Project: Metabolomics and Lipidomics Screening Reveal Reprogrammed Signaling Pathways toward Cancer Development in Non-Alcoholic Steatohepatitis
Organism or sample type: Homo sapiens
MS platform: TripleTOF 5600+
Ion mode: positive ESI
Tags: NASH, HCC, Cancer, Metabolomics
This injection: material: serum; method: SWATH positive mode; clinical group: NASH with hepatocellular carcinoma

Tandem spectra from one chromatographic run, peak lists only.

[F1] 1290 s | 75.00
strong (>30%): 59.0485
medium (5-30%): 53.0016 60.0455 61.0275 69.0429
weak (<5%): 51.0242 53.0378 55.0551 58.0285 58.0659 65.0359 70.0638 72.0420

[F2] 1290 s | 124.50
strong (>30%): 59.0478 73.0650 118.0844
medium (5-30%): 55.0531 58.0658 59.0717 65.0380 66.0423 72.0799 77.0375 78.0331 79.0541 91.0538 92.0503 93.0571 106.0631 108.0802 109.0824 114.0915 117.0610 121.0274 122.0976

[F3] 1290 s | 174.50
strong (>30%): 149.0236 158.1542
medium (5-30%): 55.0531 57.0698 73.0640 79.0549 81.0680 91.0535 93.0665 95.0845 102.0909 107.0814 129.0702 130.0656 135.0443 135.1143 158.0933 159.1577 161.0939 162.1215 163.1234 170.0959

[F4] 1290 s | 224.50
strong (>30%): 149.0229 205.1602 207.1671
medium (5-30%): 93.0703 107.0847 109.1020 119.0870 120.0869 121.0295 121.0993 129.0672 145.1030 159.0640 163.1485 173.0792 177.0564 177.1269 206.1640 212.1476 217.1073 218.1140 220.1842

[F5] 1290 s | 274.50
strong (>30%): 149.0229
medium (5-30%): 57.0703 150.0266 205.0836
weak (<5%): 67.0543 69.0699 81.0710 95.0859 109.1018 121.0267 121.1004 133.0997 135.1164 161.1309 201.0464 245.2271 251.1973 256.3014 270.2789

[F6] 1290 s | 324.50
strong (>30%): 313.2734 314.2746
medium (5-30%): 57.0698 71.0855 81.0697 95.0857 109.0660 109.1000 123.1166 147.0806 151.0984 181.0489 239.2372 257.2459 279.2368 291.2313 304.2944 305.2453 311.1791 312.3622 317.1193 321.3118

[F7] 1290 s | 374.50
strong (>30%): 149.0215 181.0475 255.1214 311.1837 338.3408
medium (5-30%): 109.0633 133.0903 153.0533 195.1210 199.0595 312.1898 321.3158 339.3426 353.2647 355.0700 355.2648 359.2929 361.3073 363.2994 365.3015 371.2505 371.3066

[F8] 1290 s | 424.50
strong (>30%): 181.0477 255.1224 311.1834 403.3252 405.3264 415.3182 421.3337
medium (5-30%): 109.0632 199.0585 312.1889 361.3033 377.3388 385.3105 387.3246 389.3232 401.3368 406.3295 407.2390 413.3372 416.3220 417.3217 419.3257

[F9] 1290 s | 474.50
strong (>30%): 279.2308 291.2323 337.2372 405.3570 413.3407 415.3413 417.3603 431.3526 433.3630 447.3491 449.3616 450.3660 459.3059 463.3445 465.3610 467.3743 468.3755
medium (5-30%): 223.1685 319.2268 389.3410 429.3342 457.3688

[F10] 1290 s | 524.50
strong (>30%): 405.2971 473.3617 475.3809 493.3861 499.3785 501.3906 502.3968 503.3151 503.4041 505.3271 506.3305 507.3416 513.3544 515.3686 517.3842 519.4017
medium (5-30%): 277.2146 483.3815 491.3711 509.3741 520.4047 521.4184

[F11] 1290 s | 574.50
strong (>30%): 550.6259 551.3688 555.3448 557.3632 558.3668 559.3868
medium (5-30%): 279.2317 517.3889 519.4030 537.4126 551.6320 552.3905 553.3955 556.3503 559.4657 560.3947 561.4051 561.4805 563.4225 569.3031 570.4545 571.3330

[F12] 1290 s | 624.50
strong (>30%): 601.3865 603.4064 603.5023 605.4269 606.4298 607.4509 609.4390 610.1814 611.3392 613.3307 613.4332 614.4685 615.3298 615.4457 616.4431 617.4532 618.4479 619.4797 620.4771 621.4415
medium (5-30%): 355.0694 612.1766

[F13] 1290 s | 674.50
strong (>30%): 184.0734 259.1707 267.1256 323.1873 433.1881 489.2523 527.3057 545.3165 546.3127 601.3699 650.4430 651.4492 655.4177 657.4385 659.3950 661.4030 661.5240 663.4463 664.4446 665.4492 667.4442 671.4187

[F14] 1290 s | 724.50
strong (>30%): 184.0727 703.5760 704.5724
medium (5-30%): 309.2765 682.4598 701.4068 701.5582 702.4714 703.4291 705.4447 705.5430 706.5162 707.4997 708.4649 709.4244 710.4348 711.4360 713.4532 714.5016 716.4890 717.4545 719.5591

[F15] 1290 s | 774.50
strong (>30%): 184.0730 756.5542 772.5771
medium (5-30%): 157.1220 309.2755 751.5724 752.4796 754.5389 755.5395 757.5457 758.2192 758.5566 759.5750 760.5097 761.5425 765.5403 766.5255 767.5450 768.5413 769.5408
weak (<5%): 764.5239 771.5101

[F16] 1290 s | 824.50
strong (>30%): 184.0718 804.5454 806.5671 807.5668 818.5045 819.5039 820.5139
medium (5-30%): 801.5118 802.5443 803.4797 803.5448 805.5377 808.5762 809.5352 810.5100 811.5139 813.5647 814.5513 815.5577 816.5697 821.5111 822.5453

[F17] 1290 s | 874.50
strong (>30%): 575.5052 599.5073 603.5380 604.5403 628.5406 852.5232 853.5360 854.5217 855.5400 856.5733 857.5194 859.5261 861.5828 862.5676 864.5536 868.5951 869.4908 870.5492 871.0829 871.5577 872.5460 874.4996

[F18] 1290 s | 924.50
strong (>30%): 627.5305 901.5226 902.5312 909.5367 910.5771 912.4661 913.5746 918.6863 919.4868 922.0124
medium (5-30%): 628.5414 888.5878 904.6961 906.4883 907.5161 907.5761 911.4417 911.5685 913.4542 916.4579 917.5247 922.4701

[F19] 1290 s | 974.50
strong (>30%): 507.3073 515.2625 525.3061 543.2855 549.2957 954.6348 955.6488 956.6405 957.6559 959.6319 961.6049 962.9510 963.4776 964.5000 965.6664
medium (5-30%): 527.3197 951.5663 955.4825 958.0360 967.5902 967.6820 968.5691

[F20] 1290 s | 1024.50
strong (>30%): 1015.6484 1019.5881 1020.5959 1022.7518
medium (5-30%): 543.2732 551.3081 559.3849 567.2831 569.3044 1001.6073 1002.5192 1002.6965 1004.5656 1005.5695 1008.6146 1011.0078 1013.6428 1016.6353 1017.6514 1019.4346 1021.6486 1022.8147

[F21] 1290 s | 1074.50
strong (>30%): 1063.6229 1064.6222 1065.6074 1067.6699 1069.7004
medium (5-30%): 529.3263 551.2990 567.2799 575.3885 597.3349 1053.5790 1057.7526 1059.5862 1059.6659 1061.6310 1064.7157 1066.6512 1066.7875 1068.6440 1069.6102 1071.5757 1071.7457

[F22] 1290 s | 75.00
strong (>30%): 59.0497
medium (5-30%): 53.0024 60.0498 61.0292 69.0445
weak (<5%): 51.0231 53.0406 55.0556 56.0494 60.0811 61.0419 65.0413 68.0542 70.0666 72.0825

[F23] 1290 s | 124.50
strong (>30%): 59.0486 65.0396 73.0639 118.0866 121.0298
medium (5-30%): 58.0666 59.0730 69.0324 72.0805 77.0382 78.0373 79.0536 80.0500 91.0522 107.0686 108.0812 109.0125 114.0899 117.0678 120.0830 121.0900 122.0950

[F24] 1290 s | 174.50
strong (>30%): 149.0248 158.1553
medium (5-30%): 73.0647 81.0683 93.0697 95.0855 102.0929 112.8973 117.0628 119.0844 130.0634 131.0788 135.0447 135.0992 141.0719 146.0908 155.0840 156.0805 158.1019 159.1603 170.0983 172.1063

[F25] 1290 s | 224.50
strong (>30%): 149.0236 205.1586 206.1618
medium (5-30%): 67.0527 77.0357 81.0681 91.0521 93.0679 107.0826 119.0850 121.0268 121.1005 133.1012 135.1154 145.1013 159.0660 163.1478 175.1458 217.1097 219.1748 220.1863 221.1607

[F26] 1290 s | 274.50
strong (>30%): 149.0220
medium (5-30%): 150.0255 205.0854 256.2976
weak (<5%): 57.0694 81.0692 121.0268 135.1153 270.2775

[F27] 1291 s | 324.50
strong (>30%): 313.2742 314.2766
medium (5-30%): 57.0692 69.0689 71.0857 81.0697 83.0857 95.0865 109.1008 123.1172 133.0957 151.0961 181.0474 239.2369 240.2398 245.2282 257.2432 263.2361 304.3011 309.2703 312.3618 319.2838

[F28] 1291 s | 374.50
strong (>30%): 149.0237 181.0508 255.1260 311.1870 338.3431
medium (5-30%): 81.0684 109.0647 133.0957 153.0552 182.0525 195.1234 199.0623 335.2990 339.3506 353.2759 355.0706 355.2793 357.2761 363.3139 364.3221 371.2630 371.3033

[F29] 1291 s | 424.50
strong (>30%): 181.0500 255.1239 311.1862 403.3225 405.3351 415.3222
medium (5-30%): 109.0645 153.0538 182.0526 199.0596 239.1494 312.1886 361.3087 385.2592 385.3091 387.3251 389.3250 407.2393 413.3402 416.3189 417.3362 421.3352

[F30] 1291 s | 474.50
strong (>30%): 279.2292 291.2307 319.2326 337.2327 405.3627 413.3382 415.3490 417.3646 429.3304 431.3498 437.3407 447.3451 449.3596 450.3632 455.3530 457.3657 459.2983 461.3154 463.3404 465.3625 467.3716 468.3750

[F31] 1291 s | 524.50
strong (>30%): 499.3775 501.3903 502.3977 503.3137 503.4022 505.3259 506.3304 507.3364 513.3549 515.3707 517.3868 519.4010
medium (5-30%): 279.2292 405.2969 475.3790 483.3823 493.3852 508.3418 509.3784 520.4042 521.4164 522.4170

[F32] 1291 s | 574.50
strong (>30%): 550.6252 551.3665 555.3436 557.3607 558.3665 559.3884 561.4080
medium (5-30%): 279.2300 517.3881 519.4019 537.4114 551.6295 552.4014 553.4023 556.3483 559.4636 560.3946 561.4821 562.4052 563.4192 570.4497 571.3284

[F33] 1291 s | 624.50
strong (>30%): 355.0735 601.3842 601.4713 602.3867 603.4155 603.5083 605.4261 607.4496 609.4584 610.1850 613.3271 613.4290 614.4727 615.4444 616.4421 617.4543 618.4686 619.4767 620.4791 621.4244
medium (5-30%): 606.4247 611.1855

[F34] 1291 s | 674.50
strong (>30%): 184.0711 267.1206 323.1835 433.1823 489.2445 527.2986 545.3089 546.3126 601.3671 650.4404 651.4509 655.4062 657.4276 658.4559 661.3952 661.5091 663.4249 664.4319 667.4235 671.3934
medium (5-30%): 652.4543 665.4238

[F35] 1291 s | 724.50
strong (>30%): 184.0729 703.5790 704.5768
medium (5-30%): 185.0755 309.2773 701.4290 702.4108 702.5471 705.4804 705.5764 706.5150 707.4930 708.4546 710.4328 713.4942 716.4804 717.4800 717.5986 718.5722 719.4333 719.5578 720.5537

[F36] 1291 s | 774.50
strong (>30%): 184.0723 756.5478 772.5757
medium (5-30%): 157.1207 751.5622 752.4784 753.4943 754.5315 755.5422 757.5433 758.5540 759.5529 760.5031 761.5403 764.5257 767.5485 768.5394 769.5366 770.5264 771.5147
weak (<5%): 758.2219 760.5742

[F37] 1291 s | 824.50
strong (>30%): 184.0734 804.5506 806.5733 807.5723 808.5544 818.5114 819.5002 820.5320
medium (5-30%): 800.5585 801.5590 802.5114 803.5461 805.5649 810.5796 811.4937 812.5460 814.5328 814.5853 815.5439 816.5658 821.5377 822.5331

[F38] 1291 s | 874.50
strong (>30%): 575.5118 577.5289 599.5068 603.5331 627.5389 628.5447 852.5151 852.5789 853.6336 854.5752 855.5196 856.5448 857.5457 858.5635 859.5552 860.5612 861.5853 863.5553 867.5281 869.5076 872.5601 874.5071

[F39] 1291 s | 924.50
strong (>30%): 527.3058 625.5141 626.5115 627.5306 629.5529 901.5187 902.5179 903.4699 904.5378 905.5906 906.5359 910.5961 911.5798 913.0984 913.5528 914.4384 916.4788 917.6230 918.7030 919.4705 920.5092 921.4912

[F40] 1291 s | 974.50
strong (>30%): 489.3657 491.3740 503.3186 505.3318 513.3547 527.3145 529.3327 531.3469 541.2773 559.3948 953.5735 954.6319 955.6913 957.5942 960.5804 963.4747 964.5062 966.5019 966.6718 970.5131 971.5897 972.6138

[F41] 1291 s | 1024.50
strong (>30%): 505.3297 527.3073 529.3278 536.4254 541.3918 543.2820 557.3630 567.2850 1000.6953 1003.6254 1004.6567 1005.6566 1019.5842 1020.6154 1021.6021 1022.5947
medium (5-30%): 489.3520 515.3632 551.3073 559.3857 575.3725 595.3222

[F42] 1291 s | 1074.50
strong (>30%): 597.3398 1051.5944 1059.6622 1063.6312 1064.6294 1065.6458 1068.6821 1071.7185
medium (5-30%): 549.3513 555.3454 567.2846 575.3696 587.3266 590.3380 595.3369 613.3255 1053.6416 1057.6478 1061.6414 1064.7085 1066.6549 1067.6552

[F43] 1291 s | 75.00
strong (>30%): 59.0498
medium (5-30%): 53.0032 53.0397 55.0517 60.0466 61.0297 69.0456 70.0653
weak (<5%): 51.0236 54.0019 58.0674 58.8677 60.0815 65.0386 66.0491 68.0489 72.0395 72.0798

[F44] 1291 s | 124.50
strong (>30%): 58.0654 59.0494 65.0385 73.0662 77.0400 118.0875 121.0294 122.0958
medium (5-30%): 72.0816 79.0552 80.0525 91.0536 93.0607 100.0757 106.0661 107.0781 108.0813 109.0099 114.0900 115.0552 119.0519 122.0602

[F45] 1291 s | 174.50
strong (>30%): 149.0249 158.1557
medium (5-30%): 57.0701 73.0649 79.0552 81.0700 93.0688 102.0919 105.0695 107.0864 120.0796 121.0784 130.0664 133.0630 135.0453 135.0988 143.0844 147.0870 158.1019 159.1581 162.1206 171.1526

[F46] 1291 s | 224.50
strong (>30%): 93.0696 149.0227 163.1486 205.1574 219.1744 220.1804
medium (5-30%): 55.0538 67.0526 91.0538 105.0692 107.0827 119.0843 121.0993 133.0983 135.0785 145.0997 159.0647 161.1307 177.0545 177.1245 207.1723 217.1056

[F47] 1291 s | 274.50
strong (>30%): 149.0235
medium (5-30%): 150.0262 205.0869 256.2971 270.2811
weak (<5%): 57.0691 67.0535 79.0541 81.0694 95.0842 119.0857 121.0278 121.1009 123.1166 133.0995 135.1166 137.1328 201.0494 243.2102 251.2032 263.2394

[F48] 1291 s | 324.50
strong (>30%): 313.2722 314.2760
medium (5-30%): 57.0695 71.0853 81.0696 95.0846 123.1163 147.0809 151.0960 181.0496 199.1681 239.2368 240.2327 249.1841 257.2444 281.2263 291.2333 304.3016 312.3603 315.2783 319.2856 321.3121

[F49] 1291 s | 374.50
strong (>30%): 149.0242 181.0506 255.1242 311.1884 338.3427
medium (5-30%): 109.0663 153.0559 195.1251 199.0639 312.1880 321.3196 339.3505 341.2641 343.2667 349.2836 352.3193 353.2700 355.0718 355.2690 359.2950 361.3163 363.3095

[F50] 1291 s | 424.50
strong (>30%): 181.0507 255.1247 311.1881 403.3286 405.3338 415.3228 421.3388
medium (5-30%): 109.0668 182.0538 199.0611 239.1497 312.1913 361.3102 385.2607 385.3127 387.3273 401.3369 404.3253 407.2430 413.3434 416.3179 417.3388

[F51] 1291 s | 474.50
strong (>30%): 279.2354 291.2333 337.2399 401.3419 405.3695 413.3441 415.3541 417.3728 429.3414 431.3556 432.3572 433.3684 447.3510 449.3649 450.3725 455.3578 459.3026 461.3284 463.3476 465.3671 467.3773 468.3831

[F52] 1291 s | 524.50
strong (>30%): 405.3012 475.3836 483.3849 499.3806 501.3958 502.3986 503.4082 505.3297 506.3336 507.3443 513.3551 515.3723 517.3874 519.4048 521.4185
medium (5-30%): 277.2183 279.2333 473.3639 493.3917 503.3170 509.3933 520.4064

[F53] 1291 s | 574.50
strong (>30%): 550.6324 551.3756 555.3517 557.3688 558.3738 559.3925 561.4108
medium (5-30%): 279.2350 517.3939 519.4108 537.4228 551.6363 552.3962 553.4026 556.3542 559.4671 560.3989 561.4857 562.4200 563.4261 570.4544 571.3386

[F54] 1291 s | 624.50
strong (>30%): 355.0724 601.4775 603.4157 603.5043 605.4253 607.4500 610.1848 611.1862 611.3306 613.3338 613.4324 614.4776 615.4448 616.4454 617.4620 618.4456 619.4851 620.4783 621.4161
medium (5-30%): 601.4040 609.4652 615.3427

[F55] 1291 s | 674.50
strong (>30%): 267.1207 323.1851 433.1842 471.2412 489.2455 527.2997 545.3109 546.3141 601.3754 650.4475 651.4506 657.4349 661.4131 663.4449 664.4346 665.4413
medium (5-30%): 184.0729 415.1752 602.3797 655.4070 659.4383 671.4113

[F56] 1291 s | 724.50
strong (>30%): 184.0729 703.5719 704.5682
medium (5-30%): 309.2768 701.4255 701.5514 702.5165 703.4161 705.5793 706.5186 707.4909 708.4201 708.4981 709.4199 715.4751 716.4731 717.5368 718.5709 719.4624 719.5626 722.4879 724.5045

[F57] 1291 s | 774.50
strong (>30%): 184.0736 756.5560 772.5773
medium (5-30%): 157.1208 309.2775 751.5530 753.4802 754.5408 755.5457 757.5538 758.5606 760.5046 764.5275 767.5408 768.5425 769.5341 770.5095
weak (<5%): 751.4668 752.5230 759.5569 761.0050 761.5085

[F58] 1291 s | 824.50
strong (>30%): 184.0749 804.5483 806.5768 807.5750 818.5135 820.5336
medium (5-30%): 785.4494 802.5643 803.5614 805.5674 808.5807 809.5583 811.5118 812.5308 813.5229 814.5615 815.5681 816.5554 817.4359 819.5154 821.5391 822.5496

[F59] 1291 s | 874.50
strong (>30%): 575.5069 599.5108 603.5332 604.5346 627.5334 851.5379 852.5384 853.5323 854.5399 855.5687 856.5478 857.5247 858.5385 859.5391 862.4835 863.1938 864.5170 869.5245 870.5500 871.4942 872.5626 874.5053

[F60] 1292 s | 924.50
strong (>30%): 627.5345 844.5181 900.5167 901.5239 902.5488 909.5416 910.6010 911.4483 911.6035 912.4388 916.5203 921.4976 922.0178 924.4923
medium (5-30%): 628.5378 903.0925 903.5173 904.5955 907.5472 915.4543 917.6199 919.6557
